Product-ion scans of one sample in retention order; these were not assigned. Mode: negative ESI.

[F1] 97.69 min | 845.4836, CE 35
strong (>30%): 701.4601 700.4916
medium (5-30%): 555.6121 554.6594 699.4733 683.4539
weak (<5%): 682.4968 803.5085

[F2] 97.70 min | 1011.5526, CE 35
strong (>30%): 1009.6117 679.6664 953.6405 697.5618 835.7814 568.6907 991.5546 757.1011 778.0510 993.9998

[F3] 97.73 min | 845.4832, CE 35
strong (>30%): 701.4733 700.4962
medium (5-30%): 683.3592 554.5111 555.5046 699.4866
weak (<5%): 553.4316 537.4669

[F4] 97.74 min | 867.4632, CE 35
strong (>30%): 721.4828
medium (5-30%): 703.3928 575.5240 557.4217

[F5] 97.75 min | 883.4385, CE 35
strong (>30%): 737.4122
medium (5-30%): 719.3978 591.4466
weak (<5%): 573.3245

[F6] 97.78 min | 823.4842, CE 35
strong (>30%): 787.1724 804.5839 805.3840 738.9239 605.0565 777.0939
medium (5-30%): 779.4777 579.3849 711.7115 607.6410

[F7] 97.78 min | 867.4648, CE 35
strong (>30%): 721.4244
medium (5-30%): 703.5068 575.4957 557.5305
weak (<5%): 722.4478

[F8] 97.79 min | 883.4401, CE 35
strong (>30%): 737.4011
medium (5-30%): 719.3739 591.4344 573.4198

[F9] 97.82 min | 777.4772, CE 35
strong (>30%): 709.3963 291.2243 712.9991 527.3604 717.4218 759.6170 733.7431 249.1104 732.7296 693.0839

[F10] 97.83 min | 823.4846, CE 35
strong (>30%): 764.5906 805.1351 806.4778 779.7131 778.3087 788.4899
medium (5-30%): 562.3012 676.3960 501.6600 780.5793

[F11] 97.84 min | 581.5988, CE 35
strong (>30%): 563.4780 537.4899
medium (5-30%): 519.6151 523.6426 501.2958 521.5078 545.4255 535.3159 538.3322 520.7364

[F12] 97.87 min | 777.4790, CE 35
strong (>30%): 291.3387 758.9506 759.7963 709.2993 527.1228
medium (5-30%): 309.2206 702.6448 712.9415 761.6158 717.2408

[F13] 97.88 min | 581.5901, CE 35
strong (>30%): 563.5015 537.3900
medium (5-30%): 521.3572 519.6945 564.3913 547.5812 535.3519 523.5661 507.3276 493.3553

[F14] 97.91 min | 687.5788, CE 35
strong (>30%): 641.5974
medium (5-30%): 643.0959
weak (<5%): 669.1382 670.3996 627.3464

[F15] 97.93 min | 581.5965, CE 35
strong (>30%): 563.4749
medium (5-30%): 537.5103 535.2822 521.5455 327.2764 519.5395 493.5472 455.3193 281.0931 523.3474

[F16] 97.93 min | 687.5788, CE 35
strong (>30%): 642.6669
medium (5-30%): 644.3075 669.9251 670.5571
weak (<5%): 668.3844 340.3334 653.0317 671.5157

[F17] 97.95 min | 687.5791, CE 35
strong (>30%): 641.6564
medium (5-30%): 669.2668 641.0500 643.2230
weak (<5%): 280.3103 519.0513 651.6890

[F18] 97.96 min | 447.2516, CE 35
strong (>30%): 280.3150 279.2596
weak (<5%): 431.3329

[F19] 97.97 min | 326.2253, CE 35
strong (>30%): 135.0386 257.1147 242.1597
medium (5-30%): 183.0301 189.2103 308.3342 307.3444 175.1004 184.0820 282.1655

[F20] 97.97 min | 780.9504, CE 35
strong (>30%): 762.4802
medium (5-30%): 734.2500 330.9989 280.9371 666.2287 763.5247 635.5921 381.1604 722.4750 291.0927

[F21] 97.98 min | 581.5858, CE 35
strong (>30%): 563.4407 537.3591 521.4412
medium (5-30%): 519.3464 564.5649 535.1875 501.4778 545.2525 495.4368 523.3989

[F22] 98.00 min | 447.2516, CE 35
strong (>30%): 280.3018
medium (5-30%): 431.2172

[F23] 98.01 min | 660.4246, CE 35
strong (>30%): 201.1461 279.3121 476.2561
medium (5-30%): 640.9573 616.4584 642.4899 645.4127 470.0525 641.7964 624.1472

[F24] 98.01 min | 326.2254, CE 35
strong (>30%): 134.9909 183.0472 308.2795 307.2257 282.2640 257.1925 174.1633 281.2918
medium (5-30%): 184.0544 258.2591

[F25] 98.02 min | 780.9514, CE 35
strong (>30%): 762.5795
medium (5-30%): 763.4942 737.0655 481.0817 617.1064 330.9746 662.6772 707.6620 581.0412 747.7556

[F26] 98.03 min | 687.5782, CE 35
strong (>30%): 642.6312
medium (5-30%): 641.9089 644.6669 671.7812 672.6722 412.2726 668.0150
weak (<5%): 643.4062 673.3023 516.2495

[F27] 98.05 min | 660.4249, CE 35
strong (>30%): 201.1204 279.3047 476.2072 642.4152
medium (5-30%): 641.0560 616.1636 621.2270 398.3682 601.3930 643.3402

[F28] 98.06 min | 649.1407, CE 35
strong (>30%): 605.0737
medium (5-30%): 631.5554 630.6996 595.5092 591.2308 603.6534 563.2147 564.5229 605.7667 628.8853

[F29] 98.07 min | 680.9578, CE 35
strong (>30%): 636.3868 621.5743 662.6073 607.4847 663.5587
medium (5-30%): 634.0714 331.1334 429.3878 587.8857 620.0123

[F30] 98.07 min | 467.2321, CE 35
strong (>30%): 449.3134
medium (5-30%): 450.3468 405.4256 423.4219
weak (<5%): 451.2262

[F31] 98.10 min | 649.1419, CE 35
strong (>30%): 605.0370 631.6750 630.8588
medium (5-30%): 605.7961 603.5473 591.5180 629.2803 594.6461 587.6269 607.7973

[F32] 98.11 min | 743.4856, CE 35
strong (>30%): 681.0026 509.3786 508.3010
medium (5-30%): 599.3541 279.3200 255.3104 507.2526 727.6163 724.9368 415.3959

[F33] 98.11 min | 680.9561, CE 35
strong (>30%): 636.3603 662.8541
medium (5-30%): 637.3162 634.9758 662.0677 644.6572 447.3569 530.8358 431.0905 277.3367

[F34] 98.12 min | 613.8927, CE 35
strong (>30%): 595.4819 579.3809 553.7206 569.4844 552.8092 497.4411
medium (5-30%): 491.4484 577.6373 597.3212 567.7297

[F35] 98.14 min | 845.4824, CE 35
strong (>30%): 699.5422 780.9103
medium (5-30%): 553.5485 681.5350
weak (<5%): 535.3851

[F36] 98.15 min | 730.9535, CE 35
strong (>30%): 713.4954 684.4725 281.0724 712.4858 381.0931 685.3765 369.1295 431.0701 331.1413 564.5004

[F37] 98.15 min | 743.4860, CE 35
strong (>30%): 681.0651 508.3079 509.4264 507.2751
medium (5-30%): 599.5591 255.2282 727.4376 277.2111 701.2958 698.8740

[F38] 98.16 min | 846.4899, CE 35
strong (>30%): 700.4658 699.5317
medium (5-30%): 554.7226 827.9600 781.9778 553.4597 682.5853
weak (<5%): 800.3985

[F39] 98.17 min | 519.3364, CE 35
strong (>30%): 501.3820 502.4247 503.3555
medium (5-30%): 475.3094 504.3321 265.1586 476.3878

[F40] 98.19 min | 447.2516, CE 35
strong (>30%): 279.2378

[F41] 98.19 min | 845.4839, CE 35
strong (>30%): 699.5080
medium (5-30%): 780.9702 553.4336 681.5201
weak (<5%): 535.5453

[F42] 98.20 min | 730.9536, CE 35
strong (>30%): 713.4013 331.0349 380.9653 712.2773 714.6379 481.0595 269.1861 531.0715 469.1746 368.8027

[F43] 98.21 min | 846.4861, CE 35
strong (>30%): 700.5485 699.6271
medium (5-30%): 554.5499 553.5208 781.9894 681.7261 682.6239
weak (<5%): 536.4351 828.5109

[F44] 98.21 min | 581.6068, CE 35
strong (>30%): 563.4877 521.3976
medium (5-30%): 519.5298 381.1749 331.1313 537.6312 281.0892 536.8751 507.5186 545.4772

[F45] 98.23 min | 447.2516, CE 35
strong (>30%): 279.2652

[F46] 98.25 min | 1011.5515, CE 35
strong (>30%): 447.4438 1008.1700 993.2642 761.4570 989.4705 728.1020 965.8535 793.7319
medium (5-30%): 925.8064 471.8872

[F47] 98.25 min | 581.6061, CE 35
strong (>30%): 563.4791 537.2864
medium (5-30%): 547.5112 535.2054 545.6750 381.0619 564.4459 521.4897 523.4162 519.4739

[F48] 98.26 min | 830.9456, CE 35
strong (>30%): 815.8168 813.0656 331.0512 784.4438 624.5092 319.0971 766.7308 459.7513 795.3961 811.8358

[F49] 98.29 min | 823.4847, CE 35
strong (>30%): 805.5126 787.5273 786.4444 762.7481
medium (5-30%): 778.8500 587.4612 765.3772 733.7203 663.6227 389.4292

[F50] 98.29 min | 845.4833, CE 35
strong (>30%): 701.5094 700.6873
medium (5-30%): 699.5097 555.5423 554.5627 683.3878
weak (<5%): 829.5334 536.6719 553.3725 535.5453

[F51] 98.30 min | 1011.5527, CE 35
strong (>30%): 966.9370 729.5695 822.9849 990.9993 542.2515 991.9108 681.5413 965.0454
medium (5-30%): 967.7720 895.3079

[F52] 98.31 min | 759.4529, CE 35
strong (>30%): 713.4321 681.2336 741.5308
medium (5-30%): 715.5610 712.4268 371.2120 571.6888 691.7112 742.2302 521.2941

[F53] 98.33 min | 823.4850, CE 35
strong (>30%): 805.5583 787.5486 777.6393 804.8972 779.3060 761.7331 786.5177 789.4669 480.3007 679.6633

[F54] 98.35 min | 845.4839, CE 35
strong (>30%): 701.5981 700.6896
medium (5-30%): 699.8996 555.5666 554.5023 829.5792 553.4536 683.5211
weak (<5%): 536.6033 802.9918

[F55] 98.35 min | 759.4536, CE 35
strong (>30%): 713.5632 681.2105 712.5674 741.7167 715.1145
medium (5-30%): 715.9127 699.5067 755.9863 291.3515 421.1759

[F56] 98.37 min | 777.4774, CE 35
strong (>30%): 713.0865 291.3170 759.6096 709.3767 732.6780 527.3029
medium (5-30%): 733.4603 484.9305 758.6642 676.1155

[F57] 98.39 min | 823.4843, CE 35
strong (>30%): 788.5490 806.3103 786.7398 805.1539 778.3789 762.6317 764.7289 780.6409 676.6787 392.9228

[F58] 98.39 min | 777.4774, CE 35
strong (>30%): 760.6993 759.8387 717.7283 710.3718 747.7513 732.1562
medium (5-30%): 718.4620 698.6483 757.6730 716.6164

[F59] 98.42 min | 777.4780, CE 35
strong (>30%): 759.5369 291.2530 709.4006
medium (5-30%): 527.1641 249.2211 712.9326 760.6747 731.0090 756.9896 741.3709

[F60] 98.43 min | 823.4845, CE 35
strong (>30%): 764.3063 805.1196 779.9192 788.4217
medium (5-30%): 786.9432 517.3849 805.9003 343.1293 763.3341 494.2227

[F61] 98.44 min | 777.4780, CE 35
strong (>30%): 759.9407 733.9609 710.3278 291.2721
medium (5-30%): 528.3163 448.2031 715.7819 761.1264 677.8571 249.0387

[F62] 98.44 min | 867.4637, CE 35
strong (>30%): 721.4612
medium (5-30%): 703.4943 575.5116 557.4331
weak (<5%): 722.4302

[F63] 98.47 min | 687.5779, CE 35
strong (>30%): 641.6331
medium (5-30%): 643.2317 669.4379 603.3229
weak (<5%): 685.3890

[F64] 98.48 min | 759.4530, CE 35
strong (>30%): 714.6351 741.0521 507.0115 743.3222 742.1362 745.5403 682.2972 713.8941
medium (5-30%): 701.4557 716.0440

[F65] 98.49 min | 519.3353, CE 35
strong (>30%): 501.3891 502.5463 475.3521 503.4145
medium (5-30%): 504.4223 476.3714 265.0626 477.4769

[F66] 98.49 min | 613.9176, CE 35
strong (>30%): 595.2752 439.3263 596.4910
medium (5-30%): 555.2855 553.2809 569.4311 339.2565 554.4205 567.2645 594.2303

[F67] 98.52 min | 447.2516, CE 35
strong (>30%): 279.2268
medium (5-30%): 431.2744

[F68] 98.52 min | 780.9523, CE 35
strong (>30%): 762.5297
medium (5-30%): 763.6169 331.0551 734.2419 581.2006 736.6940 588.2888 269.0160 280.8900 430.9726

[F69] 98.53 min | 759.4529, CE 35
strong (>30%): 714.0257 741.5668 682.1880 716.7274 700.3287
medium (5-30%): 715.6564 712.3161 659.8961 633.5836 744.8754

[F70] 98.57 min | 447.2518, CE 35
strong (>30%): 280.2827 279.2958
medium (5-30%): 431.3548

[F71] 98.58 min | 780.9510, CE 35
strong (>30%): 762.4883
medium (5-30%): 720.7103 734.4787 763.4830 771.5480 736.0518 331.1072 647.6827 581.7994 319.0722

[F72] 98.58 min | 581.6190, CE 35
strong (>30%): 563.4419 537.3845
medium (5-30%): 521.3806 519.6711 564.4964 523.4259 547.4673 281.1002 507.2195 493.6677

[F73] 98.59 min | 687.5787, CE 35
strong (>30%): 642.6716
medium (5-30%): 670.4265 643.5718 667.5124
weak (<5%): 644.7259 621.3364 629.5400 671.3509 672.5776

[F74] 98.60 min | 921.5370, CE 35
strong (>30%): 775.3578
medium (5-30%): 433.3924 507.4210 505.6070 487.4931 902.7514 489.4473 861.7019 649.1072 611.4638

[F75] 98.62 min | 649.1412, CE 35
strong (>30%): 605.2202
medium (5-30%): 587.6871 631.4078 630.7332 591.4761 603.4774 604.5207 632.0107 550.6488 573.3035

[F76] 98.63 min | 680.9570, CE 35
strong (>30%): 663.5001 636.2014 662.5665
medium (5-30%): 637.0766 634.4575 368.9373 605.3265 600.6477 447.5458 506.4536

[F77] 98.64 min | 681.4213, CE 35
strong (>30%): 663.5807 662.7418 636.9870 251.1571 211.1970 447.0729 429.2072 620.7962 661.0549
medium (5-30%): 645.5152

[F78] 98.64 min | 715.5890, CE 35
strong (>30%): 699.6918 461.4224
weak (<5%): 669.5303 671.7368 697.8023 679.2830

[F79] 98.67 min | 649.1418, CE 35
strong (>30%): 605.4708 631.5581 604.8166
medium (5-30%): 593.9462 587.7953 586.8936 630.5048 618.2482 612.6425 603.3943

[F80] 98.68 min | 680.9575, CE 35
strong (>30%): 662.5556 636.2981 663.5322 637.2715 660.9819 620.2281 606.4660 607.5350
medium (5-30%): 591.8170 619.1210

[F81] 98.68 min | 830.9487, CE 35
strong (>30%): 815.7805 813.7141 786.6165 581.1763 812.5574 769.0078 710.7624 770.0091 431.0427
medium (5-30%): 379.3786

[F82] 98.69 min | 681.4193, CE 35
strong (>30%): 663.4374 211.2445 251.1834 662.5118 447.2363
medium (5-30%): 621.6799 623.6373 618.8760 637.5978 428.9387

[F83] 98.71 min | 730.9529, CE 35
strong (>30%): 712.2513 381.0960 685.8777 219.1169 645.3177 670.2482 481.0596 633.2239 712.8668 684.2197

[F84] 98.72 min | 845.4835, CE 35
strong (>30%): 699.5489 780.9590
medium (5-30%): 553.4445 681.5312
weak (<5%): 827.4805 535.5543

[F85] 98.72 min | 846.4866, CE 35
strong (>30%): 700.6000 699.6933
medium (5-30%): 554.5854 781.9031 682.5910 553.7450 535.4595
weak (<5%): 743.8659 828.7609 801.9964

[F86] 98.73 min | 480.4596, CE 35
strong (>30%): 463.3892 462.2825 435.4295 283.2659
medium (5-30%): 419.3859 449.5271 281.0264 218.9523 436.4430 418.4746

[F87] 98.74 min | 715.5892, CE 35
strong (>30%): 699.6701 461.3813
weak (<5%): 697.5482

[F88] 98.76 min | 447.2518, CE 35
strong (>30%): 279.2454

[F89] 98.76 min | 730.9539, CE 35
strong (>30%): 331.1545 713.8541 712.9789 280.9800 431.2367 643.5474
medium (5-30%): 495.4815 381.1250 268.9451 687.3492

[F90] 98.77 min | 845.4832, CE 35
strong (>30%): 699.4694 780.9761
medium (5-30%): 553.5575 681.5735
weak (<5%): 535.4540 824.9584

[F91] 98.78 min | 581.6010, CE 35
strong (>30%): 563.4220 537.4109 521.5781
medium (5-30%): 535.5489 523.3823 519.0953 330.8692 538.3531 564.5156 281.0403

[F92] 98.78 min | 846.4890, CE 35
strong (>30%): 700.6305 699.6475
medium (5-30%): 782.0958 554.5908 553.6538 682.4879 536.6376
weak (<5%): 781.0405

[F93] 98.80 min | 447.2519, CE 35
strong (>30%): 279.2662

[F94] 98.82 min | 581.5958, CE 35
strong (>30%): 563.5078
medium (5-30%): 537.3831 521.4739 519.6129 523.5189 381.0638 545.3697 451.4700 281.1033 564.5419

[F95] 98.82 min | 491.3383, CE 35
strong (>30%): 473.4159
medium (5-30%): 313.3011
weak (<5%): 447.4098

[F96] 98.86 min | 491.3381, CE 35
strong (>30%): 473.4442
medium (5-30%): 313.3426
weak (<5%): 447.5250

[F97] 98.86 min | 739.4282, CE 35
strong (>30%): 693.2004 721.4690 679.2399
medium (5-30%): 427.3638 480.3618 718.9066 611.4358 702.6580 573.2751 451.4462

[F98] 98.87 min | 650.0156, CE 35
strong (>30%): 631.5098 605.4687 587.6519
medium (5-30%): 632.6310 606.3297 591.6244 589.7471 314.1621 588.9003 607.5522

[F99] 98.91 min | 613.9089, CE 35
strong (>30%): 595.3300 553.4673 569.5053
medium (5-30%): 455.2592 578.0300 177.9091 596.3942 545.3624 311.3046 585.6178

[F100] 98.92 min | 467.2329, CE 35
strong (>30%): 449.3679
medium (5-30%): 450.3607 448.7006 423.3800 405.4171

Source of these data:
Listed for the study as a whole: Petroselinum crispum, blank sample
Mass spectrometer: LTQ-FT (Thermo Fisher Scientific)
Sample: tissue: shoot; cultivar: Paramount; organism: Petroselinum crispum
Study: LC-MS analysis of parsley
